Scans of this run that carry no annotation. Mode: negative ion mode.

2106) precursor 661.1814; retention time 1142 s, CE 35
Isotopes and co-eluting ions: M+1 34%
[
• m/z 435.0787 intensidad 73
• m/z 453.2330 intensidad 77
• m/z 471.2194 intensidad 708
• m/z 513.2049 intensidad 257
• m/z 567.1987 intensidad 107
• m/z 585.1915 intensidad 278
• m/z 601.1827 intensidad 76
• m/z 619.1995 intensidad 109
• m/z 629.2443 intensidad 1000
• m/z 643.2421 intensidad 307
]

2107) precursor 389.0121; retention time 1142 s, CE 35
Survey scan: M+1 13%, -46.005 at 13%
[
• m/z 175.0072 intensidad 1000
• m/z 191.1058 intensidad 73
• m/z 342.2715 intensidad 91
• m/z 343.0464 intensidad 159
]

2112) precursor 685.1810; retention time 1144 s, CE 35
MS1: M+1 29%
[
• m/z 303.1686 intensidad 46
• m/z 321.0677 intensidad 34
• m/z 521.1915 intensidad 262
• m/z 539.2178 intensidad 60
• m/z 581.2449 intensidad 168
• m/z 625.0544 intensidad 235
• m/z 667.1417 intensidad 1000
]

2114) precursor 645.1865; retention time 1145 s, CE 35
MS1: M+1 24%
[
• m/z 381.2156 intensidad 37
• m/z 453.1769 intensidad 104
• m/z 513.1815 intensidad 298
• m/z 567.0552 intensidad 407
• m/z 585.2486 intensidad 1000
• m/z 603.1720 intensidad 52
]

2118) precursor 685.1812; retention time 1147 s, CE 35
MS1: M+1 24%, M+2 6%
[
• m/z 303.0345 intensidad 53
• m/z 320.8939 intensidad 49
• m/z 342.9652 intensidad 32
• m/z 345.1316 intensidad 39
• m/z 521.1669 intensidad 179
• m/z 539.1094 intensidad 104
• m/z 581.3137 intensidad 215
• m/z 625.1965 intensidad 209
• m/z 667.2346 intensidad 1000
]

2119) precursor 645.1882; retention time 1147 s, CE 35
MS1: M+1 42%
[
• m/z 453.3261 intensidad 73
• m/z 471.0099 intensidad 44
• m/z 513.1931 intensidad 381
• m/z 535.5364 intensidad 35
• m/z 567.2126 intensidad 345
• m/z 585.2538 intensidad 1000
• m/z 603.2263 intensidad 166
• m/z 613.5486 intensidad 39
]

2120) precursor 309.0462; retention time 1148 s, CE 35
[
• m/z 128.0726 intensidad 183
• m/z 129.0409 intensidad 950
• m/z 133.0096 intensidad 1000
• m/z 172.9780 intensidad 171
• m/z 175.1240 intensidad 144
• m/z 234.9092 intensidad 83
• m/z 262.8491 intensidad 191
• m/z 265.1489 intensidad 107
• m/z 280.8831 intensidad 84
• m/z 291.3242 intensidad 170
]

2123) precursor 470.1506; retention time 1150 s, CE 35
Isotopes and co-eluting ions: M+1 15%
[
• m/z 279.1610 intensidad 87
• m/z 297.1389 intensidad 38
• m/z 341.1239 intensidad 1000
• m/z 342.2109 intensidad 193
• m/z 367.1530 intensidad 40
• m/z 386.9109 intensidad 346
• m/z 411.3659 intensidad 59
• m/z 425.0297 intensidad 913
• m/z 426.8180 intensidad 51
• m/z 453.1216 intensidad 60
]

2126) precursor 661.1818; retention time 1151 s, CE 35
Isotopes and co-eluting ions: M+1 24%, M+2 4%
[
• m/z 471.2052 intensidad 272
• m/z 472.1953 intensidad 514
• m/z 514.2182 intensidad 135
• m/z 568.3484 intensidad 145
• m/z 586.2592 intensidad 390
• m/z 602.0013 intensidad 110
• m/z 620.3162 intensidad 146
• m/z 629.6676 intensidad 143
• m/z 630.3158 intensidad 1000
• m/z 644.2155 intensidad 183
]

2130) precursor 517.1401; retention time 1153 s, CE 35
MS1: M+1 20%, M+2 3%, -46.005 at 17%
[
• m/z 174.9489 intensidad 1000
• m/z 176.1384 intensidad 360
• m/z 270.0391 intensidad 123
• m/z 282.0968 intensidad 149
• m/z 342.1306 intensidad 848
• m/z 388.9790 intensidad 229
• m/z 390.2130 intensidad 302
• m/z 474.2728 intensidad 158
• m/z 488.0364 intensidad 338
• m/z 499.9877 intensidad 158
]

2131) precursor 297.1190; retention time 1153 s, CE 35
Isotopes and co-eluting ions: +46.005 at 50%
[
• m/z 101.0641 intensidad 201
• m/z 112.9515 intensidad 168
• m/z 129.0244 intensidad 146
• m/z 135.0449 intensidad 1000
• m/z 143.0352 intensidad 116
• m/z 160.9833 intensidad 306
• m/z 179.0407 intensidad 303
• m/z 253.1111 intensidad 165
• m/z 269.1168 intensidad 116
• m/z 279.2086 intensidad 166
]

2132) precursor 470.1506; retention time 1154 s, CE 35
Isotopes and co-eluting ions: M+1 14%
[
• m/z 297.1080 intensidad 190
• m/z 309.7025 intensidad 34
• m/z 341.2061 intensidad 822
• m/z 342.1269 intensidad 345
• m/z 386.9198 intensidad 571
• m/z 411.2967 intensidad 30
• m/z 424.9633 intensidad 1000
]

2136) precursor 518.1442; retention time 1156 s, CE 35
[
• m/z 175.0973 intensidad 538
• m/z 175.8860 intensidad 200
• m/z 281.3429 intensidad 296
• m/z 326.0996 intensidad 192
• m/z 341.8444 intensidad 1000
• m/z 362.1906 intensidad 191
• m/z 385.9796 intensidad 185
• m/z 407.0245 intensidad 174
• m/z 420.1607 intensidad 265
• m/z 457.8191 intensidad 209
]

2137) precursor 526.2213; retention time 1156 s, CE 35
[
• m/z 243.8367 intensidad 957
• m/z 288.3116 intensidad 1000
• m/z 323.0825 intensidad 313
• m/z 344.9184 intensidad 386
• m/z 389.7339 intensidad 314
• m/z 392.3297 intensidad 726
• m/z 397.0345 intensidad 603
• m/z 479.7680 intensidad 347
• m/z 496.0287 intensidad 386
• m/z 508.1562 intensidad 368
]

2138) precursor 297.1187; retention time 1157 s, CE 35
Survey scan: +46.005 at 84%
[
• m/z 100.9897 intensidad 210
• m/z 112.9956 intensidad 149
• m/z 119.0451 intensidad 171
• m/z 134.9917 intensidad 1000
• m/z 143.0924 intensidad 220
• m/z 160.9688 intensidad 362
• m/z 179.0049 intensidad 344
• m/z 251.1696 intensidad 239
• m/z 269.1449 intensidad 164
• m/z 279.0656 intensidad 141
]

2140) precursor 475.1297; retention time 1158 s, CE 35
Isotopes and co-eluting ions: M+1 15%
[
• m/z 293.8778 intensidad 484
• m/z 341.3214 intensidad 620
• m/z 371.0012 intensidad 1000
• m/z 383.2973 intensidad 330
• m/z 384.8463 intensidad 480
• m/z 388.3203 intensidad 295
• m/z 427.1712 intensidad 358
• m/z 429.1494 intensidad 553
• m/z 431.1031 intensidad 560
• m/z 457.1887 intensidad 394
]

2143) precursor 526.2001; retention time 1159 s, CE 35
[
• m/z 288.0004 intensidad 1000
• m/z 317.9208 intensidad 332
• m/z 328.0042 intensidad 458
• m/z 354.1021 intensidad 478
• m/z 397.4024 intensidad 888
• m/z 408.3633 intensidad 862
• m/z 451.0764 intensidad 435
• m/z 462.2208 intensidad 370
• m/z 463.8990 intensidad 392
• m/z 493.9800 intensidad 547
]

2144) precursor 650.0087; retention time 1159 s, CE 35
[
• m/z 409.0810 intensidad 1000
• m/z 418.2087 intensidad 438
• m/z 530.2516 intensidad 298
• m/z 604.0342 intensidad 295
• m/z 607.2408 intensidad 796
• m/z 618.3964 intensidad 557
]

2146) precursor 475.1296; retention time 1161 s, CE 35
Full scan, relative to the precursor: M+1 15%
[
• m/z 302.8891 intensidad 451
• m/z 314.9120 intensidad 184
• m/z 341.1983 intensidad 340
• m/z 346.1436 intensidad 287
• m/z 347.0615 intensidad 277
• m/z 359.1272 intensidad 197
• m/z 385.0733 intensidad 1000
• m/z 429.3888 intensidad 395
• m/z 431.3731 intensidad 396
• m/z 432.3669 intensidad 193
]

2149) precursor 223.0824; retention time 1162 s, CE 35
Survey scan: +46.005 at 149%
[
• m/z 163.0915 intensidad 1000
• m/z 177.1295 intensidad 117
• m/z 178.8888 intensidad 44
• m/z 205.0929 intensidad 45
]

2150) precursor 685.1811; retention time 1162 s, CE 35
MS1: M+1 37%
[
• m/z 303.1619 intensidad 76
• m/z 521.3279 intensidad 54
• m/z 522.2741 intensidad 189
• m/z 540.0067 intensidad 100
• m/z 582.3052 intensidad 79
• m/z 626.0662 intensidad 288
• m/z 644.3185 intensidad 62
• m/z 649.8085 intensidad 41
• m/z 666.9434 intensidad 129
• m/z 668.2358 intensidad 1000
]

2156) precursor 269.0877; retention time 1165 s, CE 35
[
• m/z 132.9809 intensidad 309
• m/z 149.1039 intensidad 241
• m/z 151.1129 intensidad 189
• m/z 181.1434 intensidad 107
• m/z 182.9869 intensidad 116
• m/z 201.1460 intensidad 243
• m/z 223.0047 intensidad 854
• m/z 225.1379 intensidad 1000
• m/z 226.0863 intensidad 199
• m/z 227.0670 intensidad 178
]

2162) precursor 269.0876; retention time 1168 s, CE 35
[
• m/z 133.0602 intensidad 209
• m/z 148.9259 intensidad 270
• m/z 151.0383 intensidad 170
• m/z 180.9917 intensidad 100
• m/z 183.1761 intensidad 99
• m/z 201.1609 intensidad 159
• m/z 223.0720 intensidad 1000
• m/z 224.9982 intensidad 984
• m/z 226.1004 intensidad 90
• m/z 227.0683 intensidad 95
]

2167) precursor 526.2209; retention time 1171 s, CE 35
[
• m/z 243.9088 intensidad 717
• m/z 351.7267 intensidad 412
• m/z 359.2222 intensidad 144
• m/z 391.9831 intensidad 214
• m/z 410.3101 intensidad 1000
• m/z 436.3081 intensidad 225
• m/z 436.9395 intensidad 197
• m/z 438.2022 intensidad 256
• m/z 441.8724 intensidad 200
• m/z 480.1245 intensidad 449
]

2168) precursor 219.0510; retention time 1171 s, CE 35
[
• m/z 128.9368 intensidad 153
• m/z 132.9486 intensidad 67
• m/z 146.1041 intensidad 66
• m/z 146.9937 intensidad 173
• m/z 156.9806 intensidad 94
• m/z 173.0543 intensidad 1000
• m/z 174.9684 intensidad 130
• m/z 189.0657 intensidad 56
• m/z 191.1077 intensidad 139
• m/z 201.2243 intensidad 97
]

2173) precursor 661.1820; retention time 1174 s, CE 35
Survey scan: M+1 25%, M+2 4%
[
• m/z 411.2126 intensidad 139
• m/z 453.1862 intensidad 82
• m/z 471.2480 intensidad 1000
• m/z 495.1794 intensidad 94
• m/z 513.3594 intensidad 342
• m/z 567.2119 intensidad 270
• m/z 585.2930 intensidad 483
• m/z 601.2858 intensidad 177
• m/z 629.3006 intensidad 986
• m/z 643.2770 intensidad 264
]

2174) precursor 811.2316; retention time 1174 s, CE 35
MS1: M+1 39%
[
• m/z 311.2115 intensidad 1000
• m/z 455.4393 intensidad 136
• m/z 515.3065 intensidad 136
• m/z 528.1409 intensidad 136
• m/z 729.2426 intensidad 202
• m/z 744.8206 intensidad 576
• m/z 751.4175 intensidad 147
• m/z 764.5535 intensidad 192
• m/z 765.5746 intensidad 487
• m/z 792.6570 intensidad 240
]

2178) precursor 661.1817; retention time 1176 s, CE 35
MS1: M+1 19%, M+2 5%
[
• m/z 317.2525 intensidad 52
• m/z 453.1729 intensidad 53
• m/z 471.1588 intensidad 621
• m/z 513.2429 intensidad 249
• m/z 567.4065 intensidad 157
• m/z 585.1694 intensidad 589
• m/z 601.2956 intensidad 103
• m/z 619.2218 intensidad 135
• m/z 629.2275 intensidad 1000
• m/z 643.1285 intensidad 367
]

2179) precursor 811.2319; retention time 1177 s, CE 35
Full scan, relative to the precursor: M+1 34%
[
• m/z 469.1530 intensidad 238
• m/z 512.9492 intensidad 365
• m/z 556.7903 intensidad 763
• m/z 590.7081 intensidad 238
• m/z 718.9681 intensidad 216
• m/z 723.3033 intensidad 1000
]

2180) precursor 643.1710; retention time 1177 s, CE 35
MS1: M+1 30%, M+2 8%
[
• m/z 303.1617 intensidad 101
• m/z 321.2293 intensidad 142
• m/z 381.3610 intensidad 37
• m/z 479.2820 intensidad 221
• m/z 497.2993 intensidad 151
• m/z 515.1379 intensidad 38
• m/z 539.1288 intensidad 396
• m/z 567.5449 intensidad 63
• m/z 624.4957 intensidad 93
• m/z 625.1617 intensidad 1000
]

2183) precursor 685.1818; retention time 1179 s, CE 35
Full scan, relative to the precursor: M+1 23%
[
• m/z 303.0687 intensidad 59
• m/z 321.0749 intensidad 57
• m/z 345.0518 intensidad 87
• m/z 363.2837 intensidad 38
• m/z 521.1938 intensidad 215
• m/z 539.0183 intensidad 84
• m/z 581.0721 intensidad 151
• m/z 625.1381 intensidad 259
• m/z 667.2423 intensidad 1000
]

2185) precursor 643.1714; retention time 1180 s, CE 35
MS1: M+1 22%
[
• m/z 303.0566 intensidad 142
• m/z 321.1340 intensidad 48
• m/z 479.1963 intensidad 220
• m/z 497.1313 intensidad 132
• m/z 539.2611 intensidad 478
• m/z 601.5022 intensidad 33
• m/z 625.1991 intensidad 1000
]

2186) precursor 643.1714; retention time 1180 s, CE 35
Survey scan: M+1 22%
[
• m/z 403.1750 intensidad 98
• m/z 435.2423 intensidad 40
• m/z 453.2159 intensidad 95
• m/z 495.1407 intensidad 37
• m/z 513.2205 intensidad 381
• m/z 543.1965 intensidad 52
• m/z 567.1689 intensidad 361
• m/z 585.1824 intensidad 1000
• m/z 603.2502 intensidad 67
• m/z 626.8837 intensidad 82
]

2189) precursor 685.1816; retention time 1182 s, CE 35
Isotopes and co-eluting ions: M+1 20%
[
• m/z 321.1411 intensidad 70
• m/z 345.1877 intensidad 51
• m/z 521.0717 intensidad 172
• m/z 539.1047 intensidad 54
• m/z 581.2215 intensidad 196
• m/z 625.3259 intensidad 256
• m/z 667.1989 intensidad 1000
]

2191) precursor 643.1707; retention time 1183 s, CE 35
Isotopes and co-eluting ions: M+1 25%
[
• m/z 347.2130 intensidad 46
• m/z 453.2706 intensidad 97
• m/z 481.0287 intensidad 54
• m/z 513.1448 intensidad 323
• m/z 539.9604 intensidad 73
• m/z 567.2530 intensidad 260
• m/z 585.1960 intensidad 1000
• m/z 603.1982 intensidad 169
• m/z 625.2032 intensidad 70
• m/z 627.1151 intensidad 104
]

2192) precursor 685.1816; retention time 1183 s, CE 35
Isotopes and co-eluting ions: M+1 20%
[
• m/z 465.3340 intensidad 101
• m/z 521.1417 intensidad 192
• m/z 522.2206 intensidad 99
• m/z 540.0107 intensidad 142
• m/z 570.3478 intensidad 79
• m/z 582.1965 intensidad 194
• m/z 597.8845 intensidad 93
• m/z 622.1946 intensidad 198
• m/z 626.0944 intensidad 219
• m/z 668.0183 intensidad 1000
]

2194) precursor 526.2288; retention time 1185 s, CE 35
[
• m/z 190.8425 intensidad 279
• m/z 322.9139 intensidad 267
• m/z 364.0881 intensidad 655
• m/z 417.9563 intensidad 461
• m/z 428.2298 intensidad 520
• m/z 448.0305 intensidad 509
• m/z 464.1930 intensidad 323
• m/z 479.9497 intensidad 1000
• m/z 481.8309 intensidad 383
• m/z 496.1235 intensidad 302
]

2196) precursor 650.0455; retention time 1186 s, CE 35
[
• m/z 352.1796 intensidad 278
• m/z 377.1140 intensidad 380
• m/z 604.0408 intensidad 1000
• m/z 631.2843 intensidad 616
]

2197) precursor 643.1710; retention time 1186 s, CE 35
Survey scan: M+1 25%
[
• m/z 304.2026 intensidad 70
• m/z 321.1656 intensidad 63
• m/z 339.1498 intensidad 42
• m/z 479.9921 intensidad 153
• m/z 497.2938 intensidad 60
• m/z 498.0633 intensidad 138
• m/z 539.7659 intensidad 157
• m/z 540.3889 intensidad 240
• m/z 625.6229 intensidad 73
• m/z 626.2309 intensidad 1000
]

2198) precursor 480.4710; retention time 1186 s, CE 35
[
• m/z 298.9694 intensidad 297
• m/z 336.1378 intensidad 447
• m/z 344.2221 intensidad 258
• m/z 379.1890 intensidad 282
• m/z 391.7524 intensidad 921
• m/z 392.8398 intensidad 1000
• m/z 417.1902 intensidad 558
• m/z 434.0832 intensidad 953
• m/z 461.7385 intensidad 473
]

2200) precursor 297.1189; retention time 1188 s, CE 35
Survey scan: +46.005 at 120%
[
• m/z 88.9369 intensidad 166
• m/z 100.9665 intensidad 184
• m/z 113.0081 intensidad 218
• m/z 118.9957 intensidad 166
• m/z 131.0135 intensidad 121
• m/z 135.0298 intensidad 1000
• m/z 143.0672 intensidad 219
• m/z 161.0047 intensidad 612
• m/z 178.9508 intensidad 683
• m/z 251.1705 intensidad 119
]

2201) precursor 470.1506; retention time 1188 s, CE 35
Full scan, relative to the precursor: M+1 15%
[
• m/z 177.9592 intensidad 47
• m/z 179.0156 intensidad 55
• m/z 289.3179 intensidad 40
• m/z 297.9836 intensidad 57
• m/z 301.0826 intensidad 43
• m/z 341.1418 intensidad 1000
• m/z 372.2291 intensidad 41
• m/z 381.1211 intensidad 62
• m/z 383.9693 intensidad 75
• m/z 423.9705 intensidad 185
]

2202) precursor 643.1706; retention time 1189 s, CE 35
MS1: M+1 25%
[
• m/z 217.0906 intensidad 64
• m/z 303.1284 intensidad 123
• m/z 304.1958 intensidad 44
• m/z 321.1322 intensidad 57
• m/z 479.6633 intensidad 144
• m/z 480.4003 intensidad 131
• m/z 498.0726 intensidad 75
• m/z 539.9990 intensidad 488
• m/z 582.3566 intensidad 64
• m/z 626.2325 intensidad 1000
]

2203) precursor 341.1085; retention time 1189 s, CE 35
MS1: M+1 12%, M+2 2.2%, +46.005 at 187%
[
• m/z 102.0115 intensidad 97
• m/z 142.9494 intensidad 107
• m/z 160.8503 intensidad 141
• m/z 175.0694 intensidad 1000
• m/z 178.9080 intensidad 555
• m/z 180.0477 intensidad 334
• m/z 191.0906 intensidad 105
• m/z 253.8557 intensidad 119
• m/z 296.0144 intensidad 446
• m/z 297.9347 intensidad 305
]

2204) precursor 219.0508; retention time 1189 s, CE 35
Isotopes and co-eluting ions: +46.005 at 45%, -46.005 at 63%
[
• m/z 128.9903 intensidad 189
• m/z 143.0575 intensidad 116
• m/z 146.8914 intensidad 83
• m/z 159.0055 intensidad 45
• m/z 163.0065 intensidad 47
• m/z 173.0713 intensidad 1000
• m/z 175.1508 intensidad 150
• m/z 190.9484 intensidad 195
• m/z 200.9813 intensidad 98
• m/z 203.0290 intensidad 42
]

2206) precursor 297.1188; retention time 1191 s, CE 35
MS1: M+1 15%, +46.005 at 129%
[
• m/z 88.9719 intensidad 195
• m/z 101.0550 intensidad 226
• m/z 112.9822 intensidad 330
• m/z 118.9668 intensidad 316
• m/z 130.9425 intensidad 133
• m/z 135.1161 intensidad 1000
• m/z 143.0219 intensidad 323
• m/z 160.9893 intensidad 636
• m/z 179.0009 intensidad 838
• m/z 279.1528 intensidad 79
]

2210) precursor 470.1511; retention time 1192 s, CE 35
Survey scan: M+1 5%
[
• m/z 143.1420 intensidad 43
• m/z 179.2007 intensidad 42
• m/z 297.1874 intensidad 459
• m/z 341.1362 intensidad 658
• m/z 342.2650 intensidad 205
• m/z 386.4503 intensidad 111
• m/z 387.1229 intensidad 636
• m/z 411.2143 intensidad 68
• m/z 424.5218 intensidad 524
• m/z 425.1531 intensidad 1000
]

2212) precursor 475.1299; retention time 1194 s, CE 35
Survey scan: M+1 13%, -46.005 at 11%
[
• m/z 163.0390 intensidad 235
• m/z 311.0622 intensidad 237
• m/z 355.0573 intensidad 237
• m/z 359.2854 intensidad 797
• m/z 385.0100 intensidad 498
• m/z 429.1103 intensidad 1000
• m/z 442.3049 intensidad 210
• m/z 443.7352 intensidad 384
• m/z 457.0415 intensidad 257
• m/z 465.0033 intensidad 211
]

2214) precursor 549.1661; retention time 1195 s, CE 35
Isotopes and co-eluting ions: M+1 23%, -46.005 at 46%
[
• m/z 322.8458 intensidad 32
• m/z 387.1443 intensidad 52
• m/z 461.2507 intensidad 32
• m/z 503.2458 intensidad 1000
]

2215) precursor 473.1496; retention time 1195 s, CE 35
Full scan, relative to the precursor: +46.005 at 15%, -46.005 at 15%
[
• m/z 172.9402 intensidad 282
• m/z 265.1354 intensidad 458
• m/z 341.2216 intensidad 194
• m/z 369.0528 intensidad 259
• m/z 384.8970 intensidad 180
• m/z 386.8474 intensidad 162
• m/z 390.0312 intensidad 252
• m/z 426.8414 intensidad 1000
• m/z 441.2293 intensidad 566
• m/z 455.2138 intensidad 716
]

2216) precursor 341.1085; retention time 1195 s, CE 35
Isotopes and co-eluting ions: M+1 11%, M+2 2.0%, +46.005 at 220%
[
• m/z 113.0376 intensidad 74
• m/z 160.8470 intensidad 148
• m/z 175.0356 intensidad 870
• m/z 179.0444 intensidad 1000
• m/z 180.0118 intensidad 644
• m/z 254.2041 intensidad 153
• m/z 296.1902 intensidad 196
• m/z 298.0123 intensidad 91
• m/z 312.9548 intensidad 74
• m/z 324.0987 intensidad 132
]

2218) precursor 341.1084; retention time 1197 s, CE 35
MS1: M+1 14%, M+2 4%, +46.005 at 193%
[
• m/z 297.1023 intensidad 1000
]

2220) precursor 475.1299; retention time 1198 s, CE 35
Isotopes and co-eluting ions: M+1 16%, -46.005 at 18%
[
• m/z 241.2268 intensidad 69
• m/z 263.1644 intensidad 75
• m/z 327.0676 intensidad 114
• m/z 340.8112 intensidad 86
• m/z 347.1201 intensidad 69
• m/z 359.1362 intensidad 95
• m/z 372.9920 intensidad 108
• m/z 391.2222 intensidad 63
• m/z 456.9900 intensidad 1000
• m/z 457.7573 intensidad 158
]

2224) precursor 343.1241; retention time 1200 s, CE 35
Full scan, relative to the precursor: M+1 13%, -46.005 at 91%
[
• m/z 297.0834 intensidad 1000
]

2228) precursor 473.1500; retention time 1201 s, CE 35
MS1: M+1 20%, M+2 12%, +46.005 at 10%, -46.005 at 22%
[
• m/z 151.0404 intensidad 364
• m/z 173.2159 intensidad 273
• m/z 175.0424 intensidad 180
• m/z 283.3527 intensidad 153
• m/z 297.0381 intensidad 131
• m/z 338.9025 intensidad 136
• m/z 424.9228 intensidad 173
• m/z 427.0627 intensidad 589
• m/z 441.2859 intensidad 1000
• m/z 455.3180 intensidad 543
]

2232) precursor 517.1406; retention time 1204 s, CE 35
[
• m/z 175.1188 intensidad 1000
• m/z 219.1849 intensidad 211
• m/z 333.1777 intensidad 110
• m/z 336.9808 intensidad 231
• m/z 356.7899 intensidad 132
• m/z 381.9748 intensidad 103
• m/z 383.1923 intensidad 210
• m/z 385.2650 intensidad 296
• m/z 471.2198 intensidad 467
• m/z 484.9689 intensidad 160
]

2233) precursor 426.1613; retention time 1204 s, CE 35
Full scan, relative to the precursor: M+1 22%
[
• m/z 127.9224 intensidad 1000
• m/z 294.1783 intensidad 71
• m/z 296.9718 intensidad 251
• m/z 322.0955 intensidad 122
• m/z 328.1929 intensidad 236
• m/z 338.3466 intensidad 89
• m/z 341.1139 intensidad 785
• m/z 341.9938 intensidad 85
• m/z 364.0175 intensidad 94
• m/z 382.1204 intensidad 137
]

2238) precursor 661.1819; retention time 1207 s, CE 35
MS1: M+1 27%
[
• m/z 453.1773 intensidad 64
• m/z 471.2630 intensidad 607
• m/z 513.1901 intensidad 173
• m/z 527.1653 intensidad 48
• m/z 567.1015 intensidad 292
• m/z 585.2302 intensidad 289
• m/z 601.1700 intensidad 157
• m/z 619.2575 intensidad 64
• m/z 629.1867 intensidad 1000
• m/z 643.1403 intensidad 344
]

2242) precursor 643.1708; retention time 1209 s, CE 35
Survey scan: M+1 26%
[
• m/z 303.0999 intensidad 75
• m/z 321.1712 intensidad 67
• m/z 479.0728 intensidad 196
• m/z 497.2363 intensidad 144
• m/z 539.1877 intensidad 404
• m/z 625.1767 intensidad 1000
]

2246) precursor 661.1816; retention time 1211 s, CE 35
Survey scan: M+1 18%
[
• m/z 453.1534 intensidad 187
• m/z 471.3079 intensidad 930
• m/z 513.3380 intensidad 157
• m/z 525.4353 intensidad 70
• m/z 535.2944 intensidad 77
• m/z 567.1847 intensidad 87
• m/z 585.2718 intensidad 494
• m/z 601.2271 intensidad 107
• m/z 629.2206 intensidad 1000
• m/z 643.2337 intensidad 313
]

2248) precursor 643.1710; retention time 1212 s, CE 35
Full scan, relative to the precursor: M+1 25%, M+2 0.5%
[
• m/z 303.1412 intensidad 106
• m/z 321.1213 intensidad 56
• m/z 479.2097 intensidad 223
• m/z 497.1766 intensidad 92
• m/z 539.1927 intensidad 355
• m/z 625.1049 intensidad 1000
]

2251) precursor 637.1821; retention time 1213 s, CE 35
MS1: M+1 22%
[
• m/z 278.7664 intensidad 65
• m/z 461.2473 intensidad 62
• m/z 491.8405 intensidad 48
• m/z 503.2443 intensidad 1000
• m/z 508.0129 intensidad 36
• m/z 539.1269 intensidad 42
• m/z 590.9911 intensidad 93
• m/z 593.1517 intensidad 45
]

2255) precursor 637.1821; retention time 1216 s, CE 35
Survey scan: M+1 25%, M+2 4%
[
• m/z 295.2556 intensidad 34
• m/z 357.0266 intensidad 90
• m/z 503.2906 intensidad 1000
• m/z 576.1166 intensidad 45
]

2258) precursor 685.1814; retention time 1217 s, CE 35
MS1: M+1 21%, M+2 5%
[
• m/z 345.0151 intensidad 85
• m/z 363.1483 intensidad 44
• m/z 521.1346 intensidad 213
• m/z 538.9440 intensidad 86
• m/z 556.1294 intensidad 37
• m/z 581.1675 intensidad 152
• m/z 625.1506 intensidad 221
• m/z 667.2072 intensidad 1000
]

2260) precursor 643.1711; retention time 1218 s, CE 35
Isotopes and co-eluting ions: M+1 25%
[
• m/z 303.0546 intensidad 101
• m/z 304.2715 intensidad 59
• m/z 322.3113 intensidad 76
• m/z 479.0804 intensidad 121
• m/z 480.0699 intensidad 194
• m/z 497.1512 intensidad 113
• m/z 498.0865 intensidad 117
• m/z 540.1766 intensidad 510
• m/z 625.5709 intensidad 230
• m/z 626.2200 intensidad 1000
]

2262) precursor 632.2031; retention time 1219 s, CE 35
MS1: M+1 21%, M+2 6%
[
• m/z 503.2037 intensidad 1000
]

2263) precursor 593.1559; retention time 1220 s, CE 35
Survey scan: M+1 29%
[
• m/z 458.5135 intensidad 31
• m/z 503.2691 intensidad 1000
• m/z 505.1295 intensidad 81
• m/z 557.2586 intensidad 174
]

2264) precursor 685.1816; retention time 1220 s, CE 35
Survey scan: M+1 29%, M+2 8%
[
• m/z 320.9742 intensidad 61
• m/z 343.1241 intensidad 31
• m/z 345.0948 intensidad 63
• m/z 521.1143 intensidad 234
• m/z 539.0621 intensidad 61
• m/z 581.1777 intensidad 211
• m/z 624.9882 intensidad 199
• m/z 667.0945 intensidad 1000
]

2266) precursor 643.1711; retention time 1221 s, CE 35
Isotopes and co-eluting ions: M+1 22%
[
• m/z 303.2823 intensidad 63
• m/z 304.1736 intensidad 76
• m/z 321.0218 intensidad 39
• m/z 479.2271 intensidad 78
• m/z 480.1219 intensidad 206
• m/z 498.2239 intensidad 124
• m/z 539.2042 intensidad 42
• m/z 540.0925 intensidad 197
• m/z 626.1306 intensidad 1000
]

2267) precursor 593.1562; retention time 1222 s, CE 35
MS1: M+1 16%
[
• m/z 310.2162 intensidad 32
• m/z 412.1879 intensidad 47
• m/z 503.3200 intensidad 1000
• m/z 505.5240 intensidad 41
• m/z 508.8913 intensidad 36
• m/z 520.6008 intensidad 37
• m/z 547.2878 intensidad 311
• m/z 549.2444 intensidad 40
• m/z 557.1827 intensidad 170
• m/z 574.9916 intensidad 55
]

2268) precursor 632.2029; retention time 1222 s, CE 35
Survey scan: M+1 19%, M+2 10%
[
• m/z 503.1652 intensidad 1000
]

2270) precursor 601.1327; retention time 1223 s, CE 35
[
• m/z 503.2022 intensidad 1000
• m/z 583.3434 intensidad 35
]

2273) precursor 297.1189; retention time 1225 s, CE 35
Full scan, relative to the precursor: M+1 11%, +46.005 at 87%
[
• m/z 88.9403 intensidad 112
• m/z 101.0194 intensidad 179
• m/z 113.0304 intensidad 224
• m/z 118.9537 intensidad 152
• m/z 131.0106 intensidad 56
• m/z 135.1015 intensidad 1000
• m/z 143.0349 intensidad 240
• m/z 160.9528 intensidad 455
• m/z 179.0492 intensidad 245
• m/z 193.0977 intensidad 53
]

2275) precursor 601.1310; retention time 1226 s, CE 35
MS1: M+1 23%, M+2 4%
[
• m/z 467.0129 intensidad 50
• m/z 503.1663 intensidad 1000
• m/z 555.0245 intensidad 39
• m/z 583.1707 intensidad 55
]

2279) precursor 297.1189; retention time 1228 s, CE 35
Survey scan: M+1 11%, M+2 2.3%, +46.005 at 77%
[
• m/z 88.9116 intensidad 106
• m/z 101.0673 intensidad 144
• m/z 112.9003 intensidad 185
• m/z 118.9245 intensidad 142
• m/z 131.0243 intensidad 60
• m/z 135.1043 intensidad 1000
• m/z 143.0227 intensidad 156
• m/z 158.9735 intensidad 41
• m/z 160.9774 intensidad 365
• m/z 178.9901 intensidad 167
]

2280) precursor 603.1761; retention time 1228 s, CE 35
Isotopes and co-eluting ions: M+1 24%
[
• m/z 377.0964 intensidad 43
• m/z 393.2977 intensidad 39
• m/z 411.1653 intensidad 109
• m/z 439.0771 intensidad 45
• m/z 471.1631 intensidad 447
• m/z 493.2375 intensidad 49
• m/z 525.1808 intensidad 220
• m/z 543.2453 intensidad 1000
• m/z 557.0042 intensidad 32
• m/z 571.2327 intensidad 89
]

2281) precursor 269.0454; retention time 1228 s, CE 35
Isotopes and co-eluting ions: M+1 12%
[
• m/z 132.9065 intensidad 142
• m/z 149.0740 intensidad 246
• m/z 150.9675 intensidad 198
• m/z 158.8719 intensidad 72
• m/z 183.0952 intensidad 145
• m/z 201.1039 intensidad 230
• m/z 223.0564 intensidad 864
• m/z 225.0463 intensidad 1000
• m/z 227.0701 intensidad 117
• m/z 241.0705 intensidad 72
]

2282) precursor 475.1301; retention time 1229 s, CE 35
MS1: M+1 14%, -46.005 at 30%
[
• m/z 177.1236 intensidad 178
• m/z 299.2661 intensidad 133
• m/z 313.1063 intensidad 263
• m/z 343.1197 intensidad 157
• m/z 357.3397 intensidad 176
• m/z 359.0616 intensidad 403
• m/z 385.3528 intensidad 227
• m/z 386.9753 intensidad 255
• m/z 412.9820 intensidad 206
• m/z 457.1043 intensidad 1000
]

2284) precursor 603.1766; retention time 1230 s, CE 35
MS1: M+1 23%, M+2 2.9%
[
• m/z 411.2252 intensidad 109
• m/z 439.2026 intensidad 30
• m/z 471.2170 intensidad 388
• m/z 493.2897 intensidad 49
• m/z 525.0949 intensidad 221
• m/z 543.2474 intensidad 1000
• m/z 571.2126 intensidad 58
]

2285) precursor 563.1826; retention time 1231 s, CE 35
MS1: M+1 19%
[
• m/z 220.8421 intensidad 532
• m/z 264.9285 intensidad 592
• m/z 297.1715 intensidad 1000
• m/z 341.2040 intensidad 168
• m/z 349.1196 intensidad 172
• m/z 381.1190 intensidad 111
• m/z 413.1847 intensidad 140
• m/z 429.1235 intensidad 108
• m/z 519.0432 intensidad 170
• m/z 533.1533 intensidad 120
]

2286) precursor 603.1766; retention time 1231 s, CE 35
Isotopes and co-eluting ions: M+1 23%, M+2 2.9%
[
• m/z 411.2696 intensidad 75
• m/z 412.2522 intensidad 94
• m/z 471.2365 intensidad 160
• m/z 472.2001 intensidad 362
• m/z 494.2688 intensidad 42
• m/z 525.2339 intensidad 42
• m/z 526.1753 intensidad 177
• m/z 543.3058 intensidad 159
• m/z 544.2353 intensidad 1000
• m/z 572.2200 intensidad 78
]

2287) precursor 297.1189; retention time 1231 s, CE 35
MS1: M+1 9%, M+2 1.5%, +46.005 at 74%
[
• m/z 100.8589 intensidad 217
• m/z 113.0279 intensidad 266
• m/z 135.0779 intensidad 1000
• m/z 136.0418 intensidad 933
• m/z 143.0318 intensidad 213
• m/z 143.9785 intensidad 168
• m/z 161.0237 intensidad 269
• m/z 162.0388 intensidad 470
• m/z 178.8940 intensidad 176
• m/z 179.9446 intensidad 313
]

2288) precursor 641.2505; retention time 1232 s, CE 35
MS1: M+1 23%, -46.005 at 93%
[
• m/z 217.1559 intensidad 338
• m/z 301.0529 intensidad 719
• m/z 425.0040 intensidad 665
• m/z 433.3423 intensidad 370
• m/z 460.0942 intensidad 787
• m/z 493.3154 intensidad 1000
• m/z 503.1937 intensidad 461
• m/z 537.2363 intensidad 582
• m/z 594.6786 intensidad 972
• m/z 595.3586 intensidad 493
]

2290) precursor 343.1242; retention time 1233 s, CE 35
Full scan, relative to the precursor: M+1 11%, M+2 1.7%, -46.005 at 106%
[
• m/z 297.0805 intensidad 1000
]

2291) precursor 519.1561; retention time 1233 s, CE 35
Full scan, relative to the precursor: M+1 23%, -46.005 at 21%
[
• m/z 217.9786 intensidad 30
• m/z 220.9615 intensidad 424
• m/z 236.9792 intensidad 50
• m/z 312.8890 intensidad 30
• m/z 330.2186 intensidad 126
• m/z 337.1012 intensidad 91
• m/z 411.3967 intensidad 32
• m/z 415.0655 intensidad 53
• m/z 460.9634 intensidad 41
• m/z 473.2277 intensidad 1000
]

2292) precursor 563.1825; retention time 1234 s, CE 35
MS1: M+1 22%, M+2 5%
[
• m/z 221.0780 intensidad 310
• m/z 264.7551 intensidad 698
• m/z 297.1064 intensidad 1000
• m/z 337.0181 intensidad 89
• m/z 341.1514 intensidad 428
• m/z 465.1934 intensidad 50
• m/z 481.0701 intensidad 57
• m/z 491.3657 intensidad 50
• m/z 517.1281 intensidad 88
• m/z 518.7151 intensidad 124
]

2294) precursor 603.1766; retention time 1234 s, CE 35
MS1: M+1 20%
[
• m/z 411.1419 intensidad 108
• m/z 471.1636 intensidad 405
• m/z 472.2195 intensidad 319
• m/z 525.1401 intensidad 160
• m/z 526.1777 intensidad 211
• m/z 543.1577 intensidad 625
• m/z 544.1514 intensidad 1000
• m/z 571.1186 intensidad 71
• m/z 572.2202 intensidad 59
• m/z 573.2137 intensidad 58
]

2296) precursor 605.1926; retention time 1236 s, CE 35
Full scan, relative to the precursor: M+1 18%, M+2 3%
[
• m/z 265.0710 intensidad 146
• m/z 283.1450 intensidad 105
• m/z 317.1064 intensidad 59
• m/z 397.2054 intensidad 75
• m/z 415.2205 intensidad 158
• m/z 511.1987 intensidad 51
• m/z 529.2898 intensidad 52
• m/z 544.3449 intensidad 58
• m/z 573.2089 intensidad 1000
• m/z 587.2411 intensidad 66
]

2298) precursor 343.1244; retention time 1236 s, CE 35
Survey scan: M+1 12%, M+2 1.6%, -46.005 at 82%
[
• m/z 297.0858 intensidad 1000
]

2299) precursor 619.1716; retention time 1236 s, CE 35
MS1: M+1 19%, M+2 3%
[
• m/z 411.0977 intensidad 63
• m/z 429.1858 intensidad 993
• m/z 453.2441 intensidad 76
• m/z 471.1714 intensidad 379
• m/z 525.1814 intensidad 102
• m/z 543.1934 intensidad 599
• m/z 569.2838 intensidad 49
• m/z 575.3019 intensidad 57
• m/z 587.1757 intensidad 1000
• m/z 601.1436 intensidad 311
]

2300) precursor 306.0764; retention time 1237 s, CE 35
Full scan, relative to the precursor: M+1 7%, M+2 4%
[
• m/z 127.9773 intensidad 87
• m/z 143.0875 intensidad 99
• m/z 159.9805 intensidad 96
• m/z 177.0165 intensidad 73
• m/z 179.0903 intensidad 78
• m/z 210.1148 intensidad 43
• m/z 254.1602 intensidad 922
• m/z 272.0529 intensidad 1000
• m/z 288.1488 intensidad 632
]

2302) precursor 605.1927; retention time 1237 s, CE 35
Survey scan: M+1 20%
[
• m/z 265.1529 intensidad 136
• m/z 283.1255 intensidad 131
• m/z 317.2114 intensidad 56
• m/z 329.1968 intensidad 38
• m/z 397.1611 intensidad 65
• m/z 415.2062 intensidad 199
• m/z 485.2676 intensidad 33
• m/z 511.2393 intensidad 51
• m/z 573.2154 intensidad 1000
• m/z 587.2787 intensidad 48
]

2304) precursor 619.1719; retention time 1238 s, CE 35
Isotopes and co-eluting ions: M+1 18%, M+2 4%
[
• m/z 411.2292 intensidad 73
• m/z 429.1595 intensidad 886
• m/z 453.3303 intensidad 65
• m/z 471.1506 intensidad 356
• m/z 525.2093 intensidad 82
• m/z 543.2704 intensidad 558
• m/z 569.1411 intensidad 41
• m/z 575.2704 intensidad 53
• m/z 587.1965 intensidad 1000
• m/z 601.1517 intensidad 258
]

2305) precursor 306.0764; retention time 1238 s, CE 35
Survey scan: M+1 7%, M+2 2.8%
[
• m/z 127.9491 intensidad 74
• m/z 143.1236 intensidad 93
• m/z 160.0667 intensidad 98
• m/z 177.0228 intensidad 82
• m/z 179.0608 intensidad 70
• m/z 210.1683 intensidad 46
• m/z 254.1455 intensidad 888
• m/z 272.0473 intensidad 1000
• m/z 288.0252 intensidad 638
]

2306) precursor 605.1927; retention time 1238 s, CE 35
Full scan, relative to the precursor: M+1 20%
[
• m/z 265.1038 intensidad 167
• m/z 266.1475 intensidad 85
• m/z 283.0401 intensidad 87
• m/z 284.1324 intensidad 84
• m/z 398.2532 intensidad 64
• m/z 415.1600 intensidad 109
• m/z 416.2863 intensidad 112
• m/z 573.6028 intensidad 486
• m/z 574.2804 intensidad 1000
• m/z 588.1558 intensidad 100
]

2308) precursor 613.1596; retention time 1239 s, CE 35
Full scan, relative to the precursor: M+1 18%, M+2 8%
[
• m/z 254.0558 intensidad 48
• m/z 272.0909 intensidad 57
• m/z 288.0883 intensidad 36
• m/z 306.0857 intensidad 1000
• m/z 315.0007 intensidad 35
• m/z 345.9168 intensidad 77
• m/z 347.0350 intensidad 151
• m/z 512.3330 intensidad 44
• m/z 569.2530 intensidad 333
• m/z 594.8898 intensidad 40
]

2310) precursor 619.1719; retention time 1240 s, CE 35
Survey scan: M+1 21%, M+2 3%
[
• m/z 429.2742 intensidad 404
• m/z 430.1619 intensidad 533
• m/z 454.1209 intensidad 56
• m/z 471.1309 intensidad 100
• m/z 472.2023 intensidad 282
• m/z 526.2477 intensidad 84
• m/z 543.2161 intensidad 62
• m/z 544.1863 intensidad 519
• m/z 588.0810 intensidad 1000
• m/z 602.1913 intensidad 302
]

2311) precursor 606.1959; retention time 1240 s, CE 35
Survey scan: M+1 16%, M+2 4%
[
• m/z 265.0063 intensidad 111
• m/z 283.1658 intensidad 81
• m/z 284.1582 intensidad 68
• m/z 344.1007 intensidad 86
• m/z 415.3510 intensidad 113
• m/z 416.2865 intensidad 101
• m/z 546.2051 intensidad 70
• m/z 573.2581 intensidad 111
• m/z 574.1577 intensidad 1000
• m/z 588.1357 intensidad 75
]

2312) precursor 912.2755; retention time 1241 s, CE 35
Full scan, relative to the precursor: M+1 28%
[
• m/z 623.9350 intensidad 755
• m/z 739.9739 intensidad 580
• m/z 777.3333 intensidad 342
• m/z 790.3384 intensidad 1000
• m/z 816.2244 intensidad 785
]

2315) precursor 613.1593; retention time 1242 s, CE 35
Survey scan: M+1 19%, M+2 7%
[
• m/z 240.7458 intensidad 63
• m/z 253.9920 intensidad 33
• m/z 306.1313 intensidad 1000
• m/z 315.3622 intensidad 36
• m/z 337.0599 intensidad 86
• m/z 347.0595 intensidad 169
• m/z 389.0516 intensidad 35
• m/z 484.5114 intensidad 39
• m/z 569.1500 intensidad 364
• m/z 598.0977 intensidad 42
]

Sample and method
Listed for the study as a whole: Petroselinum crispum, blank sample
MS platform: LTQ-FT (Thermo Fisher Scientific)
This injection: cultivar: Paramount; treatment: greenhouse grown; tissue: shoot; organism: Petroselinum crispum
Title: LC-MS analysis of parsley
Accession: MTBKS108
